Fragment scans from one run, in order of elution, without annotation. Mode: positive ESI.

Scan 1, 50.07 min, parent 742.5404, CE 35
large (>20%): m/z 601.395

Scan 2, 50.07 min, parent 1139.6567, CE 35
large (>20%): m/z 1081.539	1121.556
small (<20%): m/z 1010.456	1053.535	1082.572	1111.594	1122.614

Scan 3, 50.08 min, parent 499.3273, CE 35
large (>20%): m/z 197.103	299.079	397.159	411.152
small (<20%): m/z 155.064	160.191	183.079	210.970	215.129	281.025	291.262	309.085	313.274	327.046	378.957	383.212	481.356	482.294

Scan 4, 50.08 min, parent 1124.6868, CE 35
large (>20%): m/z 1065.749	1066.638	1106.641
small (<20%): m/z 864.499	994.566	995.544	1037.753	1038.667	1067.617	1096.715	1105.670

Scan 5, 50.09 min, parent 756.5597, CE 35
large (>20%): m/z 478.346	496.351	500.480	615.520
small (<20%): m/z 285.233	336.347	476.894	479.441	497.507	502.184	515.384	573.424	594.453	601.578	668.082	679.394	707.465	715.316

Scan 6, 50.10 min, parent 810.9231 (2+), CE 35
large (>20%): m/z 680.123	736.573
small (<20%): m/z 666.089	722.580	727.541	737.446	787.917	788.666	793.410	794.049	994.434	1065.470	1066.472	1164.509	1165.528	1166.548	1221.536	1222.563

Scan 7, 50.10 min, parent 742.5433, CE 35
large (>20%): m/z 601.410

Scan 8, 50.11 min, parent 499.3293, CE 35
large (>20%): m/z 197.053	299.152	397.127	411.196
small (<20%): m/z 183.117	211.095	215.088	280.816	291.350	309.112	313.106	327.233	378.948	383.108

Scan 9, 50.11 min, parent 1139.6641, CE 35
large (>20%): m/z 1081.519	1121.580
small (<20%): m/z 1010.426	1053.564	1082.614	1111.623

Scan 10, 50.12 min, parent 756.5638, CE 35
large (>20%): m/z 273.206	478.526	496.377	499.498	500.482	529.724	587.723	615.430
small (<20%): m/z 362.768	434.445	459.217	494.056	497.390	501.142	506.580	571.030	595.678	715.321

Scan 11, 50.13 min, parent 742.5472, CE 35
large (>20%): m/z 601.394

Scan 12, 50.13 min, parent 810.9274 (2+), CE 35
large (>20%): m/z 680.056	736.612	788.160
small (<20%): m/z 666.044	680.879	722.405	723.135	727.609	737.474	793.123	801.576	994.415	1065.487	1066.440	1164.522	1165.506	1221.515	1222.473

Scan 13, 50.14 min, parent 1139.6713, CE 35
large (>20%): m/z 1081.519	1121.545
small (<20%): m/z 1010.495	1053.580	1082.642	1111.621	1122.639

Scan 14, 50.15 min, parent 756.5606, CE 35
large (>20%): m/z 478.558	500.486	615.517	628.077	738.389
small (<20%): m/z 363.005	482.416	496.450	509.302	531.428	576.786	585.830	614.316	624.392	625.378	658.420	712.620	724.784

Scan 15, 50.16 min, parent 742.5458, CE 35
large (>20%): m/z 601.506

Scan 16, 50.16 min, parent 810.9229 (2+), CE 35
large (>20%): m/z 679.805	680.489	736.539
small (<20%): m/z 666.038	722.311	723.067	727.554	737.415	787.748	788.356	793.185	793.847	994.330	1065.428	1164.472	1165.459	1221.536	1222.565

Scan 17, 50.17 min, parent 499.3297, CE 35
large (>20%): m/z 197.010	211.073	299.199	397.223	411.233
small (<20%): m/z 145.185	160.130	214.999	281.091	309.138	313.030	327.296	360.411	378.969	383.196	392.977	453.199	481.309

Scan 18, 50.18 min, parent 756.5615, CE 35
large (>20%): m/z 478.424	496.441	500.204	599.385	607.530	615.306
small (<20%): m/z 362.287	507.360	530.553	545.707	570.654	573.533	576.292	587.478	612.176	724.772	738.145	740.717

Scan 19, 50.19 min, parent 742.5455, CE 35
large (>20%): m/z 601.427

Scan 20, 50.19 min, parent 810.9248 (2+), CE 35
large (>20%): m/z 666.201	680.034	722.607	736.257	736.973	1164.483
small (<20%): m/z 680.851	727.745	787.823	788.546	793.156	793.891	994.463	1065.436	1066.551	1165.593	1221.530	1222.523

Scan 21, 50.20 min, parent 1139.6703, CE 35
large (>20%): m/z 1081.532	1121.600
small (<20%): m/z 1010.586	1053.531	1082.616	1111.574

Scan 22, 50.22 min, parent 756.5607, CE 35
large (>20%): m/z 467.171	478.460	496.287	500.357	615.427
small (<20%): m/z 335.325	431.528	444.458	446.014	492.535	501.967	518.105	519.272	523.409	570.882	585.199	688.297	738.604

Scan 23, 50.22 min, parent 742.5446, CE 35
large (>20%): m/z 601.419

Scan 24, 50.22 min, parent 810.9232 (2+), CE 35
large (>20%): m/z 679.813	680.440	736.273	736.958	787.846	1164.483	1165.564
small (<20%): m/z 666.083	722.360	723.127	727.637	788.544	793.182	794.001	994.421	1065.431	1221.521	1222.564

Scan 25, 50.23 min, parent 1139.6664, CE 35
large (>20%): m/z 1081.546	1121.623
small (<20%): m/z 1010.455	1053.604	1082.577	1111.597

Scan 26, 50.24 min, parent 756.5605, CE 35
large (>20%): m/z 496.300	500.435	501.315	575.884	615.245	696.715	713.143
small (<20%): m/z 478.185	478.789	497.508	499.371	508.247	519.348	522.083	573.234	599.493	601.518	740.360

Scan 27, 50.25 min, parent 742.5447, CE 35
large (>20%): m/z 601.446

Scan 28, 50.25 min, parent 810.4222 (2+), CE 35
large (>20%): m/z 680.053	736.553
small (<20%): m/z 665.832	666.455	681.027	722.527	727.972	737.442	788.046	792.965	793.647	994.407	1065.420	1066.456	1164.506	1165.516	1221.517	1222.544

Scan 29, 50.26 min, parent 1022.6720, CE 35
large (>20%): m/z 721.291	802.484	822.817	889.993	891.019	949.797	950.745

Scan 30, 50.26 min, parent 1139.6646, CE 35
large (>20%): m/z 1081.544	1121.553
small (<20%): m/z 1010.511	1053.641	1082.698	1111.609

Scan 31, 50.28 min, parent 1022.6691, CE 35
large (>20%): m/z 601.754	777.551	779.418	860.285	934.089	964.494
small (<20%): m/z 891.168

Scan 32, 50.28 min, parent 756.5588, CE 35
large (>20%): m/z 397.164	478.563	496.666	497.411	500.506	501.299	505.242	563.024	615.320	658.544	738.551	739.173
small (<20%): m/z 529.507	610.069	670.774	695.352	713.368	715.479

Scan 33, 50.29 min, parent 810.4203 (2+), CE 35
large (>20%): m/z 680.065	736.559	788.026
small (<20%): m/z 665.785	666.576	680.935	722.580	737.526	788.852	793.098	793.914	801.702	994.440	1065.422	1164.480	1165.560	1221.469	1222.626

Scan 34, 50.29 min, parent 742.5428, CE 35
large (>20%): m/z 601.417

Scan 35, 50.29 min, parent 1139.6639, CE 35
large (>20%): m/z 1081.561	1121.552
small (<20%): m/z 1010.534	1053.535	1082.574	1111.489

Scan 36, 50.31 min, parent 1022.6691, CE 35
large (>20%): m/z 309.247	381.957	720.404	789.897	863.615	891.152	917.833	927.762	937.853	976.405
small (<20%): m/z 744.237

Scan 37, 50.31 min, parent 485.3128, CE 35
large (>20%): m/z 197.011	285.166	397.228
small (<20%): m/z 183.136	215.139	309.089	313.185	368.803	379.109	383.101	467.010

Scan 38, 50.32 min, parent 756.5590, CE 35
large (>20%): m/z 383.302	478.436	494.833	496.368	500.332	501.482	615.221
small (<20%): m/z 253.088	522.609	572.989	573.602	575.380	599.434	615.933	720.750	739.531	740.600	741.731

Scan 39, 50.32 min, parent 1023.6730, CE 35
large (>20%): m/z 430.107	628.957	763.105	863.668	938.465	970.531	976.945	1023.665
small (<20%): m/z 965.618

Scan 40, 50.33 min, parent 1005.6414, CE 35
large (>20%): m/z 542.241	681.402	754.362	888.523	917.337	952.167	959.633
small (<20%): m/z 516.313	595.391	636.278	682.345	684.583

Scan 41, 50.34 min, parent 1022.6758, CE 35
large (>20%): m/z 285.260	554.729	616.268	750.559	758.392	790.062	822.434	842.303	858.737	890.951	992.077	1003.736
small (<20%): m/z 808.846

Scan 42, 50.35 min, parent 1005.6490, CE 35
large (>20%): m/z 332.394	413.356	431.142	496.290	519.652	609.312	612.701	644.422	721.357	753.478	917.525
small (<20%): m/z 687.652	795.234

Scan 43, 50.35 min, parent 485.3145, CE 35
large (>20%): m/z 197.102	285.120	397.245
small (<20%): m/z 183.157	215.093	309.192	383.180	467.046

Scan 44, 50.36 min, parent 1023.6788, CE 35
large (>20%): m/z 791.786	801.223	891.092	978.824
small (<20%): m/z 392.852	441.146	654.554	771.378	814.380	935.623	942.146

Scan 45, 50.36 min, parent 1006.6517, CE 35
large (>20%): m/z 498.738	503.349	697.523	738.303	835.653	872.558	890.607	959.992	969.953	971.314	988.155

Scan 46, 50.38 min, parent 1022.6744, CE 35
large (>20%): m/z 590.495	780.223	891.070	962.365	992.545
small (<20%): m/z 595.216

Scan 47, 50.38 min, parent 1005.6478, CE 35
large (>20%): m/z 496.014	753.972	825.850	864.586	906.837	942.727	990.657
small (<20%): m/z 574.948	583.584	620.937	719.672	721.723	884.525	959.490

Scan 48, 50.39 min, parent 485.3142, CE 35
large (>20%): m/z 197.008	285.196	397.158
small (<20%): m/z 183.092	266.979	309.114	379.225	467.078

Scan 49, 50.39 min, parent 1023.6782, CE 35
large (>20%): m/z 553.501	568.016	707.747	934.439	956.937	978.647

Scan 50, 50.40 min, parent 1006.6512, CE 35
large (>20%): m/z 607.444	752.543	753.847	810.589	868.368	891.852	988.836
small (<20%): m/z 676.699	843.259

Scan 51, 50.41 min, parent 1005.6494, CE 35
large (>20%): m/z 465.329	535.060	616.493	693.271	717.436	831.183	945.001
small (<20%): m/z 550.451	589.526

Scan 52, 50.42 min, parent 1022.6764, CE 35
large (>20%): m/z 362.305	590.125	597.419	725.942	741.572	825.005	889.989	991.447

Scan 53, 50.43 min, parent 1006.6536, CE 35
large (>20%): m/z 496.542	563.535	727.362	805.460	848.459	948.610	989.040

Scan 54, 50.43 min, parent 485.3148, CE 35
large (>20%): m/z 196.960	285.131	397.260
small (<20%): m/z 183.171	215.067	243.011	267.131	308.864	466.860

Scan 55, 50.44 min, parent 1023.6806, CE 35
large (>20%): m/z 823.562
small (<20%): m/z 410.278	705.831	759.330	833.230	979.656	981.956

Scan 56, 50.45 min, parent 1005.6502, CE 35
large (>20%): m/z 308.870	470.361	501.891	690.455	704.694	823.041	830.137	833.465	843.043	898.871
small (<20%): m/z 545.762	754.439	756.169	959.784

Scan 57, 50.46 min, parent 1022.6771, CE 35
large (>20%): m/z 589.296	666.877	690.213	890.340	978.698
small (<20%): m/z 714.713

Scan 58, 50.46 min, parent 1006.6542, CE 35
large (>20%): m/z 503.742	754.937	914.344	958.632

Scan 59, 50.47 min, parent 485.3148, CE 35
large (>20%): m/z 197.055	285.102	397.146
small (<20%): m/z 183.139	215.050	309.104	378.830	467.158

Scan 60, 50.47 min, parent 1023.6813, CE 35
large (>20%): m/z 498.281	780.122	863.740	1005.436
small (<20%): m/z 861.392	987.138	995.819

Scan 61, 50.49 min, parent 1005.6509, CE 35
large (>20%): m/z 497.264	749.271	830.469	916.726
small (<20%): m/z 710.895	918.732

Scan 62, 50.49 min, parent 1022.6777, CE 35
large (>20%): m/z 498.547	697.132	738.048	740.283	802.701	808.722	890.051	890.963	951.597

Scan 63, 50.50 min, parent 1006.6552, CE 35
large (>20%): m/z 309.301	553.679	675.437	805.078	898.132	908.335	943.480
small (<20%): m/z 988.619

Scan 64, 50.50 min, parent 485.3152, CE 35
large (>20%): m/z 196.996	285.218	397.206
small (<20%): m/z 183.162	243.191	267.013	308.989	383.389	467.023

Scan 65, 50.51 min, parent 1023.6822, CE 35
large (>20%): m/z 705.707	792.497	797.119	843.169	893.730	965.219	979.589

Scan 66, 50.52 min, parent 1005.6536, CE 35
large (>20%): m/z 865.763	900.433	984.334
small (<20%): m/z 579.209	643.076	815.186	945.467

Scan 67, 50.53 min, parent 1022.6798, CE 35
large (>20%): m/z 496.449	497.311	854.909	890.098	933.838	990.320
small (<20%): m/z 881.849	986.196

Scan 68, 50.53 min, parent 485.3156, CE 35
large (>20%): m/z 197.052	285.131	397.189
small (<20%): m/z 183.151	215.165	243.155	308.986	313.298	354.699	379.140	382.968	466.504	467.370

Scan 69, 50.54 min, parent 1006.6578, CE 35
large (>20%): m/z 280.955	478.525	522.256	615.715	646.400	689.554	716.126	754.834	788.415	845.104
small (<20%): m/z 720.009	937.414

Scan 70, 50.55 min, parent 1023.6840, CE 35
large (>20%): m/z 564.533	567.532	655.338	795.347	797.467	910.043	988.297	995.423
small (<20%): m/z 323.903	426.359	532.423	768.479

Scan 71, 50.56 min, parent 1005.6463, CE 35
large (>20%): m/z 326.213	361.200	530.093	663.347	726.311	909.237	933.349	945.607	987.920
small (<20%): m/z 521.177	749.616	950.591

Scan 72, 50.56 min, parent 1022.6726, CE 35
large (>20%): m/z 567.084	604.212	647.116	721.092	767.362
small (<20%): m/z 889.961

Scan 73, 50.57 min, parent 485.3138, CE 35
large (>20%): m/z 196.959	285.135	397.214
small (<20%): m/z 183.103	243.058	309.187	313.260	383.141	467.211

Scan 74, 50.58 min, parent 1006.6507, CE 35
large (>20%): m/z 453.725	594.124	755.528	759.443	893.659	959.797	971.661
small (<20%): m/z 496.142	591.283	806.454	920.714	951.202	988.641

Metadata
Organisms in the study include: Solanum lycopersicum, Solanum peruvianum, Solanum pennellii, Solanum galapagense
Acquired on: LTQ-FT (Thermo Fisher Scientific)
Run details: tissue: fruit; cultivar: LA0716; organism: Solanum pennellii
Study: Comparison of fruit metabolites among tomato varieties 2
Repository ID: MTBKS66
